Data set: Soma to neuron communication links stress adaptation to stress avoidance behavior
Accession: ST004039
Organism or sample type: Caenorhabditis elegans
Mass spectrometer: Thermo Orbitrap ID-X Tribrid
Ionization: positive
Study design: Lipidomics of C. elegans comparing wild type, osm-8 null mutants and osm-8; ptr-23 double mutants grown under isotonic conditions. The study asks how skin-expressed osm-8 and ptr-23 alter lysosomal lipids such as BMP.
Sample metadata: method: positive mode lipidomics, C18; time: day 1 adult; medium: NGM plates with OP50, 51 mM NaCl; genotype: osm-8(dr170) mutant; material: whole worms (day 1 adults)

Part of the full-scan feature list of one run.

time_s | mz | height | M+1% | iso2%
1022 | 997.742 | 1.1e5 | - | -
1024 | 746.607 | 5.5e5 | - | -
1024 | 450.430 | 3.0e5 | - | -
1024 | 728.582 | 2.6e5 | - | -
1024 | 800.616 | 1.3e5 | - | -
1025 | 329.157 | 1.3e5 | - | -
1027 | 662.572 | 8.1e5 | 50 | -
1027 | 603.534 | 1.3e5 | - | -
1028 | 796.582 | 2.9e5 | 44 | -
1028 | 808.624 | 1.9e5 | - | -
1028 | 826.634 | 1.3e5 | - | -
1028 | 886.690 | 1.0e5 | - | -
1030 | 766.572 | 3.9e5 | 55 | -
1030 | 836.658 | 3.0e5 | - | -
1030 | 796.665 | 2.0e5 | - | -
1030 | 522.327 | 1.9e5 | - | -
1030 | 417.259 | 1.2e5 | - | -
1031 | 812.616 | 3.6e5 | 51 | -
1031 | 576.571 | 3.3e5 | - | -
1031 | 789.684 | 2.5e5 | 43 | -
1031 | 407.247 | 1.2e5 | - | -
1031 | 272.186 | 1.0e5 | - | -
1033 | 1248.178 | 9.5e5 | 86 | -
1033 | 711.697 | 7.9e5 | 42 | -
1033 | 682.645 | 6.7e5 | 55 | -
1033 | 842.663 | 5.6e5 | 46 | -
1033 | 1270.160 | 5.4e5 | 89 | -
1033 | 1368.175 | 3.7e5 | - | -
1033 | 725.713 | 2.9e5 | 53 | -
1033 | 804.647 | 2.4e5 | 42 | -
1033 | 627.613 | 2.3e5 | - | -
1033 | 707.618 | 1.2e5 | - | -
1033 | 365.236 | 1.0e5 | - | -
1034 | 686.593 | 8.7e5 | 47 | 17
1034 | 783.682 | 6.7e5 | 48 | -
1034 | 812.733 | 5.6e5 | 57 | -
1034 | 768.671 | 4.2e5 | 46 | -
1034 | 748.614 | 4.2e5 | - | -
1034 | 651.556 | 3.3e5 | - | -
1034 | 826.749 | 2.4e5 | 58 | -
1036 | 714.624 | 4.0e5 | 48 | -
1036 | 676.587 | 3.7e5 | 49 | -
1036 | 691.548 | 3.5e5 | 50 | -
1036 | 669.566 | 3.2e5 | 51 | -
1036 | 788.652 | 2.5e5 | 53 | -
1036 | 819.695 | 1.3e5 | - | -
1037 | 824.617 | 1.9e5 | - | -
1039 | 846.702 | 3.3e5 | - | -
1039 | 823.666 | 1.9e5 | - | -
1040 | 740.676 | 1.0e6 | 49 | -
1040 | 784.739 | 9.7e5 | 54 | 12
1040 | 719.616 | 9.4e5 | 46 | 13
1040 | 712.645 | 8.6e5 | - | -
1040 | 798.754 | 2.6e5 | - | -
1040 | 770.723 | 1.8e5 | - | -
1040 | 913.740 | 1.4e5 | 73 | -
1042 | 770.606 | 2.6e5 | 58 | -
1042 | 884.687 | 2.2e5 | - | -
1042 | 834.711 | 1.6e5 | - | -
1043 | 796.665 | 7.5e5 | 58 | -
1043 | 859.734 | 6.1e5 | 55 | -
1043 | 742.598 | 3.5e5 | 49 | -
1045 | 766.572 | 2.9e5 | 45 | -
1045 | 626.572 | 2.3e5 | - | -
1046 | 539.540 | 4.9e5 | - | -
1046 | 853.676 | 1.6e5 | 84 | -
1049 | 638.572 | 6.1e5 | 45 | -
1049 | 643.527 | 3.1e5 | 43 | -
1049 | 759.637 | 2.9e5 | - | -
1049 | 762.601 | 2.6e5 | - | -
1049 | 822.598 | 1.7e5 | - | -
1049 | 666.603 | 1.2e5 | - | -
1051 | 846.702 | 8.5e5 | 50 | -
1051 | 868.683 | 1.6e5 | 66 | -
1052 | 686.593 | 5.6e5 | 49 | -
1052 | 772.621 | 4.5e5 | 43 | -
1052 | 691.548 | 2.5e5 | 60 | -
1052 | 669.566 | 2.3e5 | 37 | -
1052 | 714.624 | 2.0e5 | 57 | -
1052 | 885.702 | 1.0e5 | - | -
1054 | 769.587 | 6.8e5 | 47 | -
1055 | 638.608 | 8.2e5 | 45 | -
1055 | 768.587 | 7.7e5 | - | -
1055 | 666.567 | 3.6e5 | 42 | -
1055 | 694.598 | 1.5e5 | - | -
1055 | 695.601 | 1.2e5 | - | -
1055 | 789.647 | 1.0e5 | - | -
1057 | 830.663 | 5.5e5 | 60 | 15
1057 | 832.240 | 3.2e5 | - | -
1057 | 664.587 | 1.6e5 | 44 | -
1059 | 841.687 | 4.4e5 | 49 | -
1059 | 596.598 | 3.4e5 | 38 | -
1060 | 670.634 | 9.1e5 | 43 | -
1060 | 816.703 | 1.7e5 | - | -
1060 | 692.617 | 1.5e5 | - | -
1062 | 728.640 | 8.6e5 | 50 | -
1062 | 756.671 | 8.0e5 | 55 | -
1062 | 769.666 | 3.5e5 | - | -
1062 | 850.674 | 2.7e5 | - | -
1062 | 810.598 | 2.7e5 | - | -
1062 | 733.595 | 2.5e5 | 42 | -
1062 | 798.718 | 2.5e5 | - | -
1062 | 626.608 | 2.3e5 | - | -
1063 | 826.632 | 3.7e5 | - | -
1063 | 780.588 | 1.7e5 | - | -
1065 | 692.582 | 1.1e5 | - | -
1066 | 666.651 | 7.4e5 | 46 | -
1066 | 695.702 | 5.9e5 | 56 | -
1066 | 653.655 | 3.3e5 | 56 | -
1066 | 803.700 | 3.0e5 | 63 | -
1066 | 725.713 | 2.4e5 | - | -
1066 | 709.718 | 2.1e5 | 51 | -
1066 | 1052.763 | 2.0e5 | - | -
1066 | 867.692 | 9.6e4 | - | -
1068 | 683.666 | 3.4e5 | - | -
1068 | 696.662 | 1.7e5 | - | -
1069 | 657.543 | 5.0e5 | 41 | -
1069 | 680.618 | 3.0e5 | 55 | -
1071 | 626.572 | 1.2e5 | - | -
1072 | 692.616 | 7.4e5 | 43 | -
1072 | 815.700 | 4.7e5 | 53 | 15
1072 | 715.692 | 2.7e5 | - | -
1072 | 654.567 | 1.6e5 | - | -
1074 | 640.624 | 7.8e5 | 48 | -
1074 | 611.572 | 7.7e5 | 44 | -
1074 | 575.501 | 5.9e5 | 47 | -
1074 | 850.674 | 4.3e5 | 47 | -
1074 | 877.736 | 3.1e5 | 40 | -
1074 | 596.561 | 2.4e5 | - | -
1074 | 810.598 | 2.4e5 | 47 | -
1074 | 654.639 | 2.1e5 | - | -
1075 | 680.582 | 4.6e5 | 49 | -
1075 | 708.614 | 2.0e5 | - | -
1075 | 782.603 | 1.1e5 | 56 | -
1078 | 593.598 | 3.2e5 | - | -
1078 | 844.679 | 2.3e5 | 49 | -
1078 | 867.692 | 1.5e5 | 61 | -
1078 | 814.632 | 1.5e5 | 79 | -
1078 | 680.703 | 1.5e5 | - | -
1078 | 638.656 | 1.3e5 | - | -
1078 | 678.603 | 1.1e5 | - | -
1080 | 860.718 | 7.9e5 | 52 | -
1080 | 882.700 | 2.0e5 | - | -
1084 | 786.639 | 1.1e5 | - | -
1086 | 674.605 | 1.0e6 | 50 | -
1086 | 706.598 | 5.9e5 | 46 | -
1086 | 734.629 | 2.2e5 | - | -
1088 | 568.566 | 3.1e5 | - | -
1089 | 749.547 | 9.3e5 | - | -
1089 | 640.587 | 8.0e5 | 46 | -
1089 | 785.619 | 7.8e5 | - | -
1089 | 727.566 | 4.5e5 | 55 | -
1089 | 645.543 | 3.1e5 | 41 | -
1091 | 798.718 | 8.3e5 | - | -
1091 | 632.595 | 2.7e5 | - | -
1091 | 814.670 | 1.4e5 | - | -
1092 | 842.708 | 6.9e5 | 51 | -
1092 | 668.582 | 6.2e5 | 36 | -
1092 | 696.614 | 3.0e5 | - | -
1092 | 600.556 | 2.8e5 | - | -
1092 | 824.614 | 2.2e5 | - | -
1094 | 829.716 | 2.7e5 | 57 | -
1094 | 358.259 | 1.9e5 | - | -
1094 | 488.322 | 1.9e5 | - | -
1094 | 614.572 | 1.8e5 | - | -
1094 | 490.301 | 1.4e5 | - | -
1094 | 560.379 | 1.2e5 | - | -
1095 | 462.306 | 6.1e5 | 21 | -
1095 | 448.290 | 5.8e5 | 23 | -
1095 | 714.624 | 5.3e5 | 51 | -
1095 | 404.264 | 4.6e5 | - | -
1095 | 432.295 | 4.5e5 | 33 | -
1095 | 388.269 | 4.4e5 | 25 | -
1095 | 418.280 | 4.4e5 | 22 | -
1095 | 406.280 | 4.3e5 | - | -
1095 | 490.337 | 3.4e5 | 24 | -
1095 | 648.426 | 3.3e5 | - | -
1095 | 506.332 | 3.0e5 | - | -
1095 | 476.322 | 2.7e5 | - | -
1095 | 402.285 | 2.7e5 | - | -
1095 | 474.342 | 2.4e5 | - | -
1095 | 502.337 | 2.3e5 | - | -
1095 | 416.301 | 2.3e5 | - | -
1095 | 458.311 | 2.2e5 | - | -
1095 | 386.254 | 2.1e5 | - | -
1095 | 448.327 | 2.1e5 | - | -
1095 | 430.316 | 2.0e5 | - | -
1095 | 464.321 | 1.9e5 | - | -
1095 | 472.327 | 1.9e5 | - | -
1095 | 474.306 | 1.8e5 | - | -
1095 | 430.280 | 1.8e5 | - | -
1095 | 366.249 | 1.6e5 | - | -
1095 | 384.274 | 1.6e5 | - | -
1095 | 400.269 | 1.6e5 | - | -
1095 | 492.353 | 1.5e5 | - | -
1095 | 436.290 | 1.5e5 | - | -
1095 | 546.363 | 1.5e5 | - | -
1095 | 480.395 | 1.4e5 | - | -
1095 | 444.332 | 1.4e5 | - | -
1095 | 400.342 | 1.4e5 | - | -
1095 | 492.316 | 1.4e5 | - | -
1095 | 364.197 | 1.4e5 | - | -
1095 | 456.295 | 1.3e5 | - | -
1095 | 480.317 | 1.3e5 | - | -
1095 | 414.285 | 1.3e5 | - | -
1095 | 576.374 | 1.3e5 | - | -
1095 | 486.342 | 1.2e5 | - | -
1095 | 418.316 | 1.1e5 | - | -
1095 | 538.322 | 1.1e5 | - | -
1095 | 426.270 | 1.1e5 | - | -
1095 | 414.248 | 1.1e5 | - | -
1095 | 592.369 | 1.1e5 | - | -
1095 | 550.359 | 9.9e4 | - | -
1097 | 753.744 | 8.7e5 | 49 | -
1097 | 859.726 | 6.9e5 | 67 | 15
1097 | 709.718 | 4.4e5 | - | -
1097 | 604.602 | 4.0e5 | - | -
1097 | 446.311 | 3.4e5 | 29 | -
1097 | 422.275 | 2.4e5 | - | -
1097 | 416.264 | 2.2e5 | - | -
1097 | 644.595 | 2.1e5 | - | -
1097 | 372.274 | 1.9e5 | - | -
1097 | 394.280 | 1.8e5 | - | -
1097 | 428.301 | 1.7e5 | - | -
1097 | 506.296 | 1.4e5 | - | -
1097 | 356.243 | 1.4e5 | - | -
1097 | 347.226 | 1.3e5 | - | -
1097 | 817.715 | 1.3e5 | - | -
1097 | 342.227 | 1.3e5 | - | -
1097 | 400.306 | 1.2e5 | - | -
1097 | 578.390 | 1.2e5 | - | -
1097 | 332.170 | 1.1e5 | - | -
1097 | 346.259 | 1.1e5 | - | -
1097 | 518.296 | 9.7e4 | - | -
1097 | 375.257 | 9.6e4 | - | -
1097 | 580.369 | 9.6e4 | - | -
1098 | 697.681 | 9.7e5 | 50 | -
1098 | 725.665 | 7.3e5 | 51 | -
1098 | 770.723 | 7.3e5 | 54 | -
1098 | 742.692 | 4.1e5 | 54 | -
1098 | 710.677 | 3.2e5 | - | -
1098 | 812.770 | 2.2e5 | - | -
1098 | 679.587 | 2.1e5 | - | -
1098 | 548.343 | 1.1e5 | - | -
1098 | 732.613 | 1.1e5 | - | -
1100 | 740.676 | 4.1e5 | - | -
1100 | 768.707 | 2.8e5 | - | -
1100 | 697.597 | 2.6e5 | - | -
1100 | 742.656 | 2.1e5 | 49 | -
1100 | 747.648 | 2.1e5 | - | -
1100 | 783.718 | 1.6e5 | - | -
1101 | 719.579 | 2.8e5 | 41 | -
1103 | 720.613 | 5.2e5 | 50 | -
1103 | 607.566 | 3.2e5 | - | -
1103 | 624.592 | 2.9e5 | - | -
1103 | 748.646 | 2.5e5 | - | -
1103 | 864.690 | 2.3e5 | - | -
1106 | 828.647 | 1.1e5 | - | -
1107 | 875.737 | 1.2e5 | - | -
1109 | 682.598 | 2.0e5 | 42 | -
1109 | 710.628 | 1.0e5 | - | -
1110 | 413.266 | 6.0e5 | - | -
1110 | 666.603 | 2.5e5 | 43 | -
1110 | 671.558 | 1.2e5 | - | -
1112 | 624.592 | 4.4e5 | - | -
1112 | 891.752 | 1.3e5 | 46 | -
1113 | 648.629 | 6.8e5 | - | -
1113 | 720.613 | 6.6e5 | 46 | -
1113 | 636.629 | 5.6e5 | - | -
1113 | 688.621 | 4.5e5 | 44 | -
1113 | 812.655 | 1.9e5 | 59 | -
1113 | 878.663 | 1.8e5 | - | -
1113 | 748.645 | 1.5e5 | - | -
1113 | 840.686 | 1.3e5 | - | -
1113 | 725.569 | 1.0e5 | - | -
1115 | 699.553 | 3.7e5 | 47 | -
1115 | 764.676 | 3.1e5 | - | -
1115 | 770.630 | 1.1e5 | - | -
1116 | 756.671 | 8.4e5 | 50 | -
1116 | 784.702 | 6.4e5 | - | -
1116 | 856.723 | 4.9e5 | 55 | -
1118 | 698.665 | 5.9e5 | - | -
1118 | 624.629 | 4.3e5 | - | -
1118 | 999.809 | 1.3e5 | - | -
1121 | 654.639 | 2.7e5 | - | -
1121 | 843.731 | 1.5e5 | 57 | -
1124 | 648.629 | 1.0e6 | 48 | -
1124 | 688.621 | 7.4e5 | 41 | -
1124 | 658.611 | 4.0e5 | - | -
1124 | 618.618 | 4.0e5 | - | -
1124 | 711.697 | 2.1e5 | - | -
1126 | 816.647 | 3.1e5 | 50 | -
1127 | 720.647 | 2.5e5 | - | -
1129 | 762.660 | 4.3e5 | 52 | -
1129 | 1030.783 | 3.4e5 | 77 | 29
1130 | 736.645 | 7.7e5 | 47 | -
1130 | 682.598 | 3.2e5 | - | -
1130 | 713.569 | 2.4e5 | - | -
1130 | 1004.767 | 2.0e5 | 89 | -
1130 | 746.629 | 1.9e5 | 44 | -
1130 | 749.639 | 1.8e5 | - | -
1130 | 778.692 | 1.4e5 | - | -
1130 | 656.582 | 1.2e5 | - | -
1132 | 698.645 | 3.4e5 | - | -
1133 | 626.608 | 9.8e5 | - | -
1133 | 598.577 | 7.0e5 | - | -
1133 | 581.550 | 6.2e5 | - | -
1133 | 668.655 | 4.1e5 | - | -
1135 | 772.645 | 3.0e5 | 59 | 26
1135 | 800.676 | 1.4e5 | - | -
1136 | 638.608 | 2.3e5 | - | -
1138 | 886.691 | 3.7e5 | 64 | 26
1139 | 662.644 | 4.1e5 | - | -
1141 | 962.723 | 8.5e5 | 68 | -
1141 | 990.754 | 3.0e5 | - | -
1141 | 830.663 | 1.1e5 | - | -
1142 | 825.687 | 6.2e5 | 60 | 21
1142 | 712.681 | 5.8e5 | 44 | -
1142 | 750.660 | 4.0e5 | 55 | -
1142 | 1018.783 | 2.9e5 | 77 | 31
1142 | 838.681 | 2.9e5 | 53 | -
1144 | 722.629 | 9.5e5 | 49 | 27
1144 | 638.644 | 7.6e5 | 45 | -
1144 | 609.582 | 3.8e5 | - | -
1144 | 631.563 | 1.7e5 | - | -
1144 | 804.707 | 1.4e5 | - | -
1144 | 803.614 | 1.3e5 | - | -
1144 | 912.707 | 9.8e4 | 87 | -
1145 | 696.613 | 7.4e5 | 43 | -
1145 | 762.660 | 6.3e5 | 52 | 13
1145 | 739.584 | 2.8e5 | 55 | -
1145 | 996.798 | 1.1e5 | - | -
1147 | 642.603 | 4.2e5 | - | -
1147 | 798.661 | 4.0e5 | 51 | -
1147 | 607.566 | 2.6e5 | 42 | -
1147 | 784.644 | 1.9e5 | - | -
1147 | 1013.826 | 1.4e5 | 73 | -
1147 | 874.692 | 1.2e5 | 67 | -
1148 | 662.644 | 7.0e5 | 49 | -
1148 | 702.637 | 5.0e5 | - | -
1148 | 647.558 | 2.9e5 | - | -
1148 | 864.764 | 1.1e5 | 50 | -
1150 | 650.644 | 4.1e5 | 42 | -
1150 | 812.654 | 3.7e5 | 65 | -
1150 | 596.597 | 2.2e5 | 40 | -
1150 | 810.660 | 1.0e5 | - | -
1152 | 712.681 | 5.3e5 | - | -
1152 | 760.645 | 2.8e5 | 60 | -
1152 | 414.270 | 1.7e5 | - | -
1153 | 626.608 | 4.4e5 | 51 | -
1153 | 856.679 | 1.7e5 | - | -
1155 | 750.660 | 4.5e5 | 57 | -
1155 | 723.633 | 4.5e5 | 29 | -
1155 | 862.692 | 1.9e5 | 75 | -
1155 | 727.585 | 1.7e5 | 57 | -
1156 | 966.750 | 1.3e5 | 94 | -
1158 | 938.723 | 3.7e5 | 80 | 32
1159 | 753.600 | 7.9e5 | 55 | -
1159 | 789.671 | 6.2e5 | 49 | -
1159 | 818.723 | 4.1e5 | 68 | -
1159 | 710.629 | 2.2e5 | 50 | -
1159 | 812.676 | 1.8e5 | - | -
1159 | 984.798 | 1.0e5 | - | -
1161 | 742.671 | 6.2e5 | 50 | -
1161 | 798.661 | 3.1e5 | - | -
1162 | 824.676 | 5.0e5 | 67 | -
1162 | 964.739 | 4.5e5 | 74 | -
1162 | 852.707 | 1.8e5 | 60 | -
1164 | 750.659 | 5.0e5 | - | -
1164 | 1008.799 | 2.2e5 | 63 | -
1164 | 792.707 | 1.5e5 | - | -
1164 | 926.723 | 1.5e5 | - | -
1165 | 774.660 | 8.5e5 | 63 | -
1165 | 900.707 | 7.3e5 | 66 | -
1165 | 786.661 | 4.8e5 | 58 | -
1165 | 802.691 | 3.5e5 | - | -
1165 | 890.781 | 2.9e5 | 66 | -
1165 | 928.738 | 1.9e5 | - | -
1165 | 918.811 | 1.4e5 | 76 | -
1167 | 868.718 | 3.3e5 | - | -
1167 | 870.694 | 1.6e5 | - | -
1167 | 662.644 | 1.3e5 | - | -
1167 | 386.290 | 1.2e5 | - | -
1167 | 862.749 | 9.5e4 | - | -
1168 | 1032.799 | 6.0e5 | 61 | -
1168 | 850.691 | 2.5e5 | 72 | -
1168 | 652.660 | 2.5e5 | - | -
1168 | 738.651 | 2.1e5 | - | -
1168 | 664.624 | 1.7e5 | - | -
1168 | 914.781 | 1.4e5 | - | -
1170 | 964.739 | 3.5e5 | - | -
1170 | 982.784 | 1.8e5 | - | -
1170 | 992.770 | 1.4e5 | - | -
1171 | 664.660 | 3.2e5 | 41 | -
1173 | 726.697 | 5.1e5 | 52 | -
1173 | 844.678 | 1.4e5 | - | -
1174 | 812.676 | 7.5e5 | 50 | -
1174 | 753.600 | 3.4e5 | - | -
1174 | 840.708 | 2.2e5 | - | -
1174 | 904.796 | 2.0e5 | - | -
